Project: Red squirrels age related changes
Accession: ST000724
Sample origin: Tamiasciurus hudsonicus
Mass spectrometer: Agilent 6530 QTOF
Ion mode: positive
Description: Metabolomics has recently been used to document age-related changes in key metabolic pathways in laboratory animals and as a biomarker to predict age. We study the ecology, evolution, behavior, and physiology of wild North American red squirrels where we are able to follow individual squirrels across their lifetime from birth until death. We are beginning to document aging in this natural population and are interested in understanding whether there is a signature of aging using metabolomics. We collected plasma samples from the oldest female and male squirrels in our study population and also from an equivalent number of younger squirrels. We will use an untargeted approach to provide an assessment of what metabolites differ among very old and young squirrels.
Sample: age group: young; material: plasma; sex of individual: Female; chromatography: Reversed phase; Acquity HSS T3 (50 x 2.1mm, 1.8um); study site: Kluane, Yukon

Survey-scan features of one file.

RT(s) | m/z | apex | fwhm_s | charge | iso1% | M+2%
1323 | 382.273 | 1.8e4 | 5 | 1 | 20 | -
1324 | 502.294 | 9.2e4 | 3 | 1 | 28 | -
1324 | 385.292 | 2.4e4 | 5 | 1 | 23 | -
1324 | 524.277 | 2.2e4 | 3 | 1 | 28 | -
1324 | 526.294 | 2.0e4 | 3 | 1 | 31 | -
1325 | 84.960 | 3.5e4 | 5 | - | - | -
1325 | 143.959 | 2.9e4 | 6 | - | - | -
1326 | 416.374 | 1.1e5 | 3 | 1 | 25 | 4
1326 | 321.241 | 1.0e5 | 3 | 1 | 19 | -
1326 | 429.320 | 9.9e4 | 4 | 1 | 24 | 5
1326 | 184.986 | 2.5e4 | 11 | 1 | 9 | 39
1326 | 337.236 | 2.3e4 | 2 | - | - | -
1326 | 473.346 | 1.1e5 | 4 | 1 | 28 | 6
1326 | 415.285 | 3.0e4 | 2 | - | - | -
1326 | 468.390 | 2.8e4 | 4 | 1 | 28 | -
1326 | 281.247 | 2.6e4 | 3 | 1 | 22 | -
1327 | 512.416 | 1.9e4 | 4 | 1 | 30 | 7
1327 | 542.323 | 6.5e5 | 5 | 1 | 29 | -
1327 | 279.648 | 1.1e5 | 2 | 2 | 28 | -
1327 | 539.314 | 9.0e4 | 3 | 2 | 60 | -
1327 | 517.372 | 5.6e4 | 4 | 1 | 29 | -
1327 | 288.634 | 2.5e4 | 3 | 2 | 30 | -
1328 | 798.979 | 3.6e4 | 3 | 2 | 95 | -
1328 | 548.300 | 2.8e4 | 5 | 2 | 65 | -
1328 | 520.342 | 4.0e6 | 5 | 1 | 31 | 6
1330 | 544.341 | 8.7e5 | 4 | 1 | 31 | 5
1330 | 568.340 | 6.4e4 | 4 | 1 | 30 | -
1330 | 566.323 | 9.9e4 | 5 | 1 | 31 | -
1330 | 997.626 | 8.4e4 | 3 | 1 | 54 | -
1330 | 551.313 | 1.9e4 | 5 | 2 | 60 | -
1330 | 561.397 | 1.8e4 | 6 | 1 | 36 | 14
1331 | 478.295 | 2.4e5 | 3 | 1 | 25 | 5
1331 | 502.295 | 1.3e5 | 3 | 1 | 26 | 5
1331 | 500.275 | 3.4e4 | 4 | 1 | 29 | -
1331 | 973.625 | 2.5e4 | 3 | 1 | 56 | 17
1331 | 526.294 | 2.4e4 | 3 | - | - | -
1332 | 496.341 | 1.5e6 | 3 | 1 | 29 | 5
1332 | 991.673 | 1.8e5 | 3 | 1 | 52 | 16
1332 | 527.309 | 2.9e4 | 4 | 2 | 50 | -
1332 | 524.282 | 2.4e4 | 3 | 1 | 35 | -
1332 | 518.323 | 3.0e5 | 4 | 1 | 27 | -
1332 | 267.648 | 5.6e4 | 4 | 2 | 30 | -
1332 | 515.312 | 1.8e4 | 3 | 2 | 53 | -
1333 | 508.340 | 5.2e4 | 4 | 1 | 28 | -
1333 | 393.232 | 3.1e4 | 3 | 1 | 26 | 10
1333 | 530.321 | 2.4e4 | 4 | 1 | 31 | -
1334 | 415.214 | 1.7e5 | 3 | 1 | 21 | 8
1334 | 410.258 | 2.3e4 | 3 | 1 | 24 | 10
1334 | 807.438 | 2.0e4 | 2 | 1 | 46 | -
1334 | 281.212 | 3.3e4 | 2 | 1 | 20 | -
1334 | 323.256 | 2.1e4 | 7 | 1 | 23 | -
1334 | 547.360 | 1.8e4 | 4 | - | - | -
1335 | 184.986 | 3.0e4 | 6 | 1 | 8 | 38
1336 | 125.986 | 8.4e4 | 5 | - | - | -
1336 | 143.959 | 3.4e4 | 6 | - | - | -
1336 | 84.960 | 3.3e4 | 5 | - | - | -
1336 | 387.252 | 2.2e4 | 3 | 1 | 22 | -
1336 | 321.240 | 2.2e4 | 4 | 1 | 19 | -
1336 | 141.959 | 1.6e4 | 5 | - | - | -
1336 | 311.222 | 5.3e4 | 2 | - | - | -
1337 | 518.323 | 7.4e5 | 7 | 1 | 26 | -
1337 | 267.647 | 1.1e5 | 2 | 2 | 27 | -
1337 | 515.313 | 1.0e5 | 6 | 2 | 56 | -
1337 | 276.634 | 2.2e4 | 3 | 2 | 26 | -
1337 | 765.985 | 1.9e4 | 5 | 2 | 89 | -
1338 | 762.976 | 4.7e4 | 5 | 2 | 87 | -
1338 | 524.299 | 3.7e4 | 2 | 2 | 59 | -
1338 | 771.963 | 2.0e4 | 4 | 1 | 71 | 27
1338 | 496.341 | 4.3e6 | 5 | 1 | 29 | 5
1339 | 991.672 | 3.1e6 | 3 | 1 | 57 | 19
1340 | 949.625 | 1.8e4 | 3 | 1 | 52 | 18
1340 | 454.293 | 4.4e4 | 4 | 1 | 24 | 5
1341 | 522.357 | 4.3e5 | 4 | 1 | 29 | -
1341 | 480.309 | 3.4e4 | 3 | 1 | 24 | -
1342 | 546.356 | 3.0e5 | 4 | 1 | 30 | 6
1342 | 540.321 | 1.7e4 | 3 | - | - | -
1342 | 568.338 | 9.2e4 | 4 | 1 | 31 | -
1342 | 292.656 | 2.1e4 | 3 | 2 | 34 | -
1342 | 504.311 | 1.9e4 | 3 | 1 | 40 | -
1343 | 570.356 | 1.4e5 | 3 | 1 | 32 | 7
1343 | 592.339 | 7.7e4 | 3 | 1 | 33 | -
1343 | 125.987 | 6.7e4 | 4 | 1 | 5 | -
1343 | 143.959 | 3.5e4 | 5 | - | - | -
1343 | 184.986 | 3.1e4 | 5 | 1 | 7 | 37
1343 | 84.960 | 2.6e4 | 4 | - | - | -
1344 | 371.296 | 2.3e4 | 3 | 1 | 24 | -
1344 | 385.294 | 1.9e4 | 3 | 1 | 21 | -
1344 | 528.317 | 4.3e4 | 3 | 1 | 32 | 7
1345 | 343.193 | 2.3e4 | 3 | - | - | -
1345 | 544.339 | 6.9e5 | 7 | 1 | 30 | -
1345 | 541.329 | 8.1e4 | 5 | 2 | 62 | -
1345 | 550.314 | 3.8e4 | 5 | 2 | 55 | -
1346 | 802.001 | 4.2e4 | 4 | 2 | 89 | -
1346 | 810.988 | 1.9e4 | 4 | 2 | 83 | -
1346 | 522.357 | 3.7e6 | 4 | 1 | 31 | 6
1347 | 480.310 | 2.0e5 | 3 | 1 | 24 | 5
1348 | 502.292 | 4.1e4 | 3 | 1 | 24 | -
1348 | 289.642 | 3.3e4 | 6 | 2 | 31 | -
1348 | 520.319 | 2.1e4 | 2 | - | - | -
1348 | 280.656 | 1.0e5 | 7 | 2 | 32 | -
1350 | 518.323 | 2.8e4 | 8 | - | - | -
1350 | 572.370 | 4.0e4 | 3 | 1 | 32 | 8
1350 | 594.351 | 3.3e4 | 2 | - | - | -
1350 | 367.191 | 2.7e4 | 3 | 1 | 22 | 39
1351 | 535.331 | 1.9e4 | 4 | 2 | 47 | -
1352 | 510.357 | 9.6e5 | 3 | 1 | 28 | 5
1352 | 532.339 | 5.7e5 | 3 | 1 | 27 | 5
1352 | 377.267 | 2.2e5 | 3 | 1 | 22 | 5
1352 | 274.655 | 6.7e4 | 3 | 2 | 28 | -
1352 | 355.284 | 4.6e4 | 3 | 1 | 23 | -
1352 | 529.328 | 3.4e4 | 3 | 2 | 58 | -
1352 | 451.793 | 1.8e4 | 3 | 2 | 54 | -
1352 | 512.459 | 1.7e4 | 2 | 1 | 30 | -
1352 | 468.309 | 1.9e4 | 3 | 1 | 32 | -
1353 | 482.362 | 8.1e4 | 3 | 1 | 27 | 5
1353 | 504.344 | 4.7e4 | 3 | 1 | 27 | -
1354 | 548.373 | 3.4e5 | 3 | 1 | 30 | 6
1354 | 570.355 | 2.4e5 | 3 | 1 | 30 | 7
1354 | 293.663 | 3.6e4 | 3 | 2 | 34 | -
1355 | 125.986 | 7.0e4 | 13 | 1 | 4 | 3
1355 | 143.959 | 4.5e4 | 13 | - | - | -
1355 | 184.985 | 4.0e4 | 13 | - | - | -
1355 | 84.960 | 2.8e4 | 13 | - | - | -
1355 | 145.954 | 1.8e4 | 13 | 1 | 10 | 15
1356 | 281.664 | 9.6e4 | 3 | 2 | 29 | -
1356 | 290.650 | 1.8e4 | 4 | - | - | -
1357 | 524.373 | 1.2e6 | 3 | 1 | 30 | 6
1357 | 543.344 | 3.9e4 | 3 | 2 | 61 | -
1357 | 482.331 | 3.4e4 | 3 | 1 | 27 | -
1357 | 552.334 | 1.9e4 | 5 | 2 | 55 | -
1357 | 536.371 | 2.5e4 | 5 | 1 | 35 | -
1358 | 640.588 | 2.5e4 | 3 | 1 | 41 | 13
1358 | 558.354 | 1.6e4 | 5 | 1 | 35 | 19
1359 | 508.378 | 1.6e5 | 3 | 1 | 29 | -
1359 | 303.232 | 1.3e5 | 4 | - | - | -
1359 | 530.360 | 1.3e5 | 3 | - | - | -
1359 | 531.370 | 4.5e4 | 4 | - | - | -
1359 | 353.267 | 6.9e4 | 2 | - | - | -
1359 | 282.279 | 5.2e4 | 3 | 1 | 21 | -
1360 | 269.227 | 3.2e4 | 3 | 1 | 21 | -
1360 | 321.241 | 2.1e4 | 3 | - | - | -
1360 | 636.593 | 2.0e4 | 3 | 1 | 47 | 13
1360 | 441.208 | 1.9e4 | 4 | - | - | -
1360 | 432.775 | 2.2e4 | 2 | 2 | 48 | -
1361 | 282.165 | 2.5e4 | 6 | - | - | -
1361 | 552.832 | 2.5e4 | 5 | - | - | -
1361 | 805.024 | 4.1e4 | 5 | 2 | 94 | -
1361 | 814.011 | 1.7e4 | 4 | 2 | 85 | -
1362 | 524.373 | 3.4e6 | 4 | 1 | 31 | 6
1363 | 482.325 | 1.0e5 | 4 | 1 | 25 | 5
1363 | 552.331 | 3.8e4 | 5 | - | - | -
1363 | 290.649 | 2.6e4 | 5 | 2 | 33 | -
1363 | 553.329 | 2.4e4 | 5 | 2 | 46 | -
1364 | 543.344 | 8.3e4 | 6 | 2 | 60 | -
1364 | 281.663 | 8.1e4 | 3 | - | - | -
1364 | 808.032 | 2.0e4 | 5 | 2 | 95 | -
1364 | 504.306 | 2.0e4 | 4 | 1 | 28 | -
1364 | 311.162 | 1.8e4 | 7 | 2 | 31 | -
1364 | 273.258 | 2.8e4 | 3 | 1 | 22 | -
1364 | 668.619 | 2.5e4 | 4 | 1 | 49 | 12
1365 | 546.354 | 1.0e6 | 7 | 1 | 29 | 6
1365 | 305.248 | 3.8e4 | 3 | 1 | 20 | -
1365 | 459.809 | 2.0e4 | 3 | 2 | 50 | -
1365 | 379.284 | 4.8e5 | 3 | 1 | 21 | 3
1365 | 550.627 | 5.5e4 | 4 | 1 | 42 | 7
1365 | 357.301 | 4.0e4 | 3 | 1 | 24 | -
1365 | 421.783 | 2.5e4 | 4 | 2 | 58 | -
1365 | 339.289 | 1.8e4 | 3 | 1 | 26 | -
1366 | 572.371 | 4.2e5 | 3 | 1 | 30 | 6
1366 | 550.389 | 2.5e5 | 3 | 1 | 31 | -
1366 | 281.248 | 1.7e4 | 4 | - | - | -
1366 | 337.169 | 9.2e4 | 4 | - | - | -
1366 | 319.195 | 6.7e4 | 4 | 1 | 19 | -
1366 | 339.164 | 3.8e4 | 4 | 1 | 22 | 15
1366 | 599.435 | 3.0e4 | 3 | 1 | 53 | -
1366 | 289.253 | 2.9e4 | 3 | 1 | 20 | -
1366 | 508.345 | 1.8e4 | 3 | 1 | 31 | -
1367 | 325.214 | 2.1e4 | 3 | - | - | -
1368 | 696.651 | 4.8e4 | 4 | 1 | 49 | 13
1369 | 457.348 | 2.3e4 | 3 | - | - | -
1369 | 501.377 | 1.8e4 | 3 | - | - | -
1369 | 413.324 | 1.8e4 | 3 | - | - | -
1369 | 545.402 | 1.7e4 | 3 | - | - | -
1369 | 273.258 | 7.4e4 | 3 | 1 | 21 | -
1370 | 508.377 | 1.7e4 | 3 | - | - | -
1370 | 466.331 | 9.4e4 | 3 | - | - | -
1370 | 488.314 | 2.5e4 | 3 | 1 | 30 | -
1371 | 538.388 | 1.4e5 | 3 | 1 | 30 | -
1371 | 560.370 | 1.3e5 | 3 | 1 | 30 | 6
1371 | 288.671 | 1.9e4 | 3 | 2 | 33 | -
1373 | 532.376 | 1.9e5 | 2 | 1 | 29 | 5
1373 | 510.393 | 1.1e5 | 3 | 1 | 28 | -
1373 | 468.346 | 1.1e5 | 3 | 1 | 29 | -
1373 | 395.222 | 1.1e5 | 4 | 1 | 24 | 40
1373 | 295.195 | 4.6e4 | 4 | 1 | 18 | -
1373 | 336.223 | 4.2e4 | 4 | - | - | -
1373 | 490.328 | 3.1e4 | 3 | - | - | -
1373 | 354.197 | 2.7e4 | 5 | 1 | 22 | 47
1373 | 732.481 | 2.2e4 | 3 | 1 | 40 | 14
1373 | 379.219 | 2.0e4 | 5 | 1 | 34 | -
